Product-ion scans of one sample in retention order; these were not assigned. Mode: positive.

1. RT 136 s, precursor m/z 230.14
strong (>30%): 170.058 212.104
medium (5-30%): 129.985 184.023 194.107 202.057 212.981 221.151
weak (<5%): 83.963 97.984 101.044 124.048 140.116 142.082 144.014 152.061 155.986 157.147 166.068 168.112 169.013 171.039 185.070 186.018 187.998 195.030 198.115 201.079

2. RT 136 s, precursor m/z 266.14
strong (>30%): 248.020
medium (5-30%): 180.029 194.128 204.080 206.039 207.112 220.066 221.121 222.006 223.053 230.084 249.162
weak (<5%): 133.950 150.062 161.932 164.101 178.111 182.007 191.177 192.144 202.048 203.089 205.078 208.137 224.125 231.014 238.082 257.061

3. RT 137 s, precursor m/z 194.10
strong (>30%): 137.938 175.975
medium (5-30%): 83.930 148.041 150.069 151.056 151.925 152.846 162.129 163.000 163.980 166.081 177.009 179.062 179.866 184.928
weak (<5%): 69.878 109.921 133.044 134.024 135.011 135.907 146.112 148.913 158.092 158.842 164.911 177.991

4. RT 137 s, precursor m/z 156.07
strong (>30%): 109.953 113.989 137.979
medium (5-30%): 96.025 98.089 99.882 121.050 127.965 139.011 146.972
weak (<5%): 58.025 59.998 68.916 83.917 86.015 92.967 96.979 108.062 110.984 112.055 113.019 119.972 124.099 125.008 126.070 129.072 134.985 140.826

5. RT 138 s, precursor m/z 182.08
strong (>30%): 163.945 164.939
medium (5-30%): 121.956 123.036 135.940 137.928 139.936 153.996 173.129 182.079
weak (<5%): 93.004 94.905 96.079 97.949 100.087 107.931 109.884 114.059 123.970 125.078 137.064 139.063 140.844 147.093 149.908 153.140 163.147 165.791

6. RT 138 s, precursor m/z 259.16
strong (>30%): 240.999
medium (5-30%): 127.954 169.997 187.978 198.079 199.121 199.959 213.064 214.129 215.068 216.124 217.126 223.114 224.072 227.060 229.285 230.996 240.067 242.016 250.101
weak (<5%): 143.934 181.023 186.999 189.175 196.018 197.088 201.115 228.092

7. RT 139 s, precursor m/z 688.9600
strong (>30%): 670.118 671.106
medium (5-30%): 321.163 361.294 370.227 390.184 439.969 469.889 514.987 558.608 572.953 587.755 608.304 622.047 626.399 643.134 644.041 644.591 645.171 651.981 653.053 657.841 662.312 666.365 668.272 672.219 679.411
weak (<5%): 246.088

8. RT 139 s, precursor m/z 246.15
strong (>30%): 135.035 154.096 198.132 200.140 228.107 229.058
medium (5-30%): 93.087 106.993 128.913 137.047 139.035 140.060 142.023 162.989 181.067 183.086 185.085 186.010 187.153 190.185 202.110 203.035 204.209 210.101 210.970 213.998 218.089 236.889

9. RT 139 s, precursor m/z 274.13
strong (>30%): 214.032 256.107
medium (5-30%): 196.023 199.085 199.990 210.039 213.105 215.124 228.105 229.077 230.146 231.003 238.093 246.146 255.203 257.114 264.806
weak (<5%): 146.078 163.109 172.181 188.127 201.937 212.134 216.108 232.091 239.013 242.155 243.034

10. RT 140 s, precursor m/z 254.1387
strong (>30%): 194.079 195.038 236.012 237.160
medium (5-30%): 180.137 189.985 192.033 196.029 208.072 209.028 210.073 211.962 218.038 235.023
weak (<5%): 110.023 149.943 161.982 166.063 166.997 167.937 176.040 181.024 182.026 193.030 207.083 221.922 225.111 226.162

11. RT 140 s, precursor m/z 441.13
strong (>30%): 422.208 423.159
medium (5-30%): 379.117 395.077 396.173 397.205 405.039 424.136
weak (<5%): 197.117 300.136 314.121 349.171 350.153 352.110 361.168 362.044 363.258 378.138 380.227 381.222 387.232 391.254 394.162 398.033 406.046 411.183 413.120 425.076

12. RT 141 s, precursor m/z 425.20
strong (>30%): 229.122 407.118 408.109
medium (5-30%): 124.138 319.151 320.105 363.009 379.070 380.051 381.146 389.053
weak (<5%): 265.062 302.143 303.226 345.144 353.146 360.972 364.041 365.431 366.118 381.781 382.438 390.060 393.746 397.163 402.496 415.718 416.259

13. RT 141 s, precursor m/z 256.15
strong (>30%): 238.064
medium (5-30%): 142.014 191.947 194.170 195.065 196.200 197.003 210.089 211.076 212.058 220.065 237.124 239.088
weak (<5%): 140.020 156.017 166.141 177.151 178.070 179.170 180.144 198.154 209.118 220.820 224.143 225.103 228.192 246.309 246.979

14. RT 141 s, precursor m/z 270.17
strong (>30%): 252.061
medium (5-30%): 210.098 212.066 224.146 226.160 234.090 252.979 260.785
weak (<5%): 125.910 167.137 168.064 171.980 191.994 194.154 196.102 198.153 206.136 207.166 208.095 209.018 211.024 222.198 225.072 227.026 228.098 235.142 239.195 242.197

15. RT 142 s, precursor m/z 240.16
strong (>30%): 222.063
medium (5-30%): 180.054 194.051 196.194 208.090 212.026 223.075
weak (<5%): 84.015 126.008 138.024 139.078 142.093 148.151 150.069 151.873 156.092 162.092 165.958 168.162 176.027 178.109 181.052 182.198 195.039 204.085 204.915 209.069 210.168

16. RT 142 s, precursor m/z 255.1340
strong (>30%): 237.053
medium (5-30%): 166.131 193.181 194.113 195.117 196.061 208.071 209.097 210.167 211.018 219.097 220.095 236.165 238.146
weak (<5%): 168.092 169.121 176.108 178.143 180.161 180.953 181.872 191.097 212.158 213.076 218.163 223.178 225.003 227.160

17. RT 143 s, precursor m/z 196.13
strong (>30%): 177.975
medium (5-30%): 134.029 136.010 136.995 149.987 150.997 151.947 153.941 168.057 179.022 180.918
weak (<5%): 96.003 97.081 106.922 108.016 109.107 109.899 123.137 123.984 125.930 133.026 134.975 137.984 153.146 154.935 160.171 163.902 165.038

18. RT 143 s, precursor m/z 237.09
strong (>30%): 145.934 219.017
medium (5-30%): 191.034 192.071 193.051 220.045
weak (<5%): 136.075 138.019 149.065 159.162 165.067 173.056 175.019 176.088 177.133 178.156 179.959 185.127 195.095 201.017 207.124 208.089 209.053 214.051 228.143

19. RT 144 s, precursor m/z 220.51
strong (>30%): 201.976 203.027
medium (5-30%): 135.018 138.006 149.120 160.018 161.046 162.085 164.038 174.101 174.926 175.996 177.030 177.969 179.028 184.118 188.104 189.939 191.110 192.064 193.005 203.933 210.820 212.189
weak (<5%): 151.989 157.104 162.931 164.993

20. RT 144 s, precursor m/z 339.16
strong (>30%): 303.081 321.147
medium (5-30%): 277.093 278.225 279.144 280.119 293.145 294.027 295.185 304.198 320.213 322.088 330.314
weak (<5%): 207.095 232.099 249.078 250.278 251.083 252.055 261.216 272.998 275.116 276.249 285.121 296.132 308.079 309.191 311.123

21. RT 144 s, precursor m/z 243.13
strong (>30%): 225.030
medium (5-30%): 183.140 197.080 198.121 199.120 200.996 207.139 215.017 226.137
weak (<5%): 111.050 114.020 126.935 154.960 160.062 164.896 168.980 171.104 173.082 179.020 180.199 180.989 184.047 200.139 211.077 212.063 222.032 224.121 234.166

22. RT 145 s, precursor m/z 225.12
strong (>30%): 165.057 207.093 225.119
medium (5-30%): 137.969 164.030 166.029 179.066 180.035 181.134 183.071 197.000 206.036 208.068
weak (<5%): 136.151 139.182 150.112 153.128 163.165 167.205 168.070 182.155 189.058 193.090 194.049 195.081 196.138 204.238 216.104

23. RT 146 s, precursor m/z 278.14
strong (>30%): 260.107
medium (5-30%): 174.053 204.053 206.058 214.190 216.103 218.012 219.066 220.044 232.078 233.061 234.017 235.230 236.107 242.038 250.294 261.051
weak (<5%): 179.077 188.129 190.020 192.109 198.232 204.983 217.066 246.044 248.160 263.097 269.144

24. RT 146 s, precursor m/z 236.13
strong (>30%): 218.102
medium (5-30%): 150.123 166.119 174.008 176.003 189.951 192.153 193.988 200.152 204.081 208.070 219.047 226.897
weak (<5%): 94.004 135.819 138.038 146.110 162.082 163.978 165.139 171.998 176.941 178.088 180.136 188.220 191.089 193.002 206.035

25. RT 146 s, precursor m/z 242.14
strong (>30%): 224.034
medium (5-30%): 180.024 181.988 195.971 198.044 206.120 214.205 225.034
weak (<5%): 109.957 112.049 138.092 142.083 144.058 150.120 152.177 156.014 168.056 178.063 179.042 184.146 197.144 199.037 199.976 200.979 207.104 210.990 212.158 232.977

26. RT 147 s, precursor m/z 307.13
strong (>30%): 289.060 307.127
medium (5-30%): 176.972 203.071 243.210 245.122 246.043 247.067 260.975 262.057 263.058 271.035 288.156 290.048
weak (<5%): 168.108 178.124 202.077 203.978 217.059 218.061 235.129 244.165 248.089 253.027 264.055 276.986 278.169 279.048

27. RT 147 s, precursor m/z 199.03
strong (>30%): 97.016 181.040
medium (5-30%): 68.904 83.029 85.999 93.012 94.893 99.989 106.939 111.127 113.958 120.987 125.001 128.078 135.137 137.067 138.984 140.037 153.061 154.063 156.145 157.136 157.890 163.164 167.129 171.051 180.091 182.044

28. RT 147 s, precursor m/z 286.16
strong (>30%): 226.122 268.068
medium (5-30%): 240.051 242.104 250.164 269.093 286.160
weak (<5%): 140.141 156.018 169.131 170.028 196.202 204.113 205.162 206.177 212.223 222.042 224.170 225.176 227.088 227.918 241.082 244.078 251.056 254.735 256.012 258.067 271.306

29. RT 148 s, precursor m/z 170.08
strong (>30%): 128.001 152.030
medium (5-30%): 109.969 110.947 123.997 142.091 152.991 161.041
weak (<5%): 58.045 83.115 84.008 86.100 94.129 94.956 98.079 100.091 108.993 112.128 114.082 123.056 125.057 126.141 126.917 128.997 135.025 137.985 141.047 143.085

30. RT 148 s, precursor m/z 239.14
strong (>30%): 221.047
medium (5-30%): 179.102 193.007 194.020 194.987 203.130 222.038
weak (<5%): 137.126 146.043 148.869 150.072 151.011 152.075 162.919 165.072 167.027 169.156 175.136 176.134 177.019 178.126 180.043 181.087 196.095 196.953 207.029 211.101 230.237

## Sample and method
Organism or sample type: Ircinia campana
Acquired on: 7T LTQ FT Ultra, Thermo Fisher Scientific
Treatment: inhalant reef water
Setting: near-shore hard bottom reef
Method: reverse phase LC, positive ESI, FT-ICR
Material: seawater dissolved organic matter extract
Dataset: MetaboLights MTBLS281 - GNPS Sponge exhalent seawater contains a unique chemical profile of dissolved organic matter
Keywords: Coral reef sea water
Accession: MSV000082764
